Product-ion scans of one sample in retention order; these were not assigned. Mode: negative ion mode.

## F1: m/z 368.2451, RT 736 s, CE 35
324.0918	999
296.0969	596
224.0753	506
268.0666	371
158.1220	329
103.8590	328
267.2506	291

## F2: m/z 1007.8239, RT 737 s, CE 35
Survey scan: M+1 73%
943.7835	999
533.0586	412
733.7192	404
511.4146	400
757.6421	369
778.5694	368
296.6796	358
837.3061	358
172.1263	348
389.0091	337
634.7944	330
221.9846	328
172.8051	321
323.8187	319
180.2034	311
108.9262	206
115.1417	192

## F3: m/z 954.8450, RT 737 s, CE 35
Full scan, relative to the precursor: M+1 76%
909.6461	999
777.5425	428
819.5809	264
281.2468	143
279.2309	143
673.5342	119
285.3487	108
239.7763	107
506.2384	105
286.8629	98
383.4586	96
228.0943	94
239.2698	91
243.0552	91
277.2028	89
105.9671	66
103.0191	56
102.0946	50

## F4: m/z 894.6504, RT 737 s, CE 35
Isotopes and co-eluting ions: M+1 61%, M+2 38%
217.9398	999
560.4208	982
196.1470	973
575.8121	913
266.2242	898
242.7510	850
281.9823	846
317.8303	845
198.9373	834
390.9734	824
137.8184	708
104.9233	663
129.0034	629
117.9925	593
96.1003	485

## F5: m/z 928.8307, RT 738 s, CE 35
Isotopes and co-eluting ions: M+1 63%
281.2463	999
914.1324	757
279.2315	646
821.9426	618
165.8063	608
402.6730	605
545.6685	593
897.1312	589
508.3719	578
518.2228	577
466.2242	547
314.3876	529
167.8676	505
190.0829	496
190.2119	475
112.1052	408
119.1522	378
99.0295	321

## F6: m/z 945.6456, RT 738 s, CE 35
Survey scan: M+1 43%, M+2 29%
112.9849	999
328.1063	407
284.9160	391
296.7109	383
175.0306	350
121.1274	273
101.8540	250

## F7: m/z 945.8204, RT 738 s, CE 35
112.9849	999
874.1677	231
407.6735	195
324.1987	187
349.7537	185
218.2715	169
157.0082	147
123.8547	129
113.1554	125

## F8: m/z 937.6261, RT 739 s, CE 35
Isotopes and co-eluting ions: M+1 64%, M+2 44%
892.6213	999
760.5288	87
307.7886	83
700.1768	82
682.3027	81
482.2640	79
403.7724	78
645.2073	75
127.9508	72
189.7850	66
271.0786	64
104.9147	43

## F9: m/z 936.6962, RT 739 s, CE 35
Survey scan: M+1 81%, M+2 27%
320.9041	999
794.5076	965
205.8498	879
186.7983	841
131.9362	579

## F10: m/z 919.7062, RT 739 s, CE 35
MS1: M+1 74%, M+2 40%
743.6060	999
875.7021	488
742.6060	250
741.6025	160

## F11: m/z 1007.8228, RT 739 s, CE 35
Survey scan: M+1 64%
943.7820	999
285.8810	442
511.9547	426
486.8463	405
312.7032	393
492.5874	373
205.8698	303
187.0618	301

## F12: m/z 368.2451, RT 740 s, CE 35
324.0910	999
296.0958	428
224.0754	378
250.9430	361
80.9771	330
72.9700	327
217.9428	315

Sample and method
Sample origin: Homo sapiens
Acquired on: Obitrap ID-X Tribrid
This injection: method: HILIC, negative ESI, metabolomics; time: 872 days post-mortem; clinical group: deceased body donor; decomposition stage: Skeletonised; material: tibial bone
Dataset: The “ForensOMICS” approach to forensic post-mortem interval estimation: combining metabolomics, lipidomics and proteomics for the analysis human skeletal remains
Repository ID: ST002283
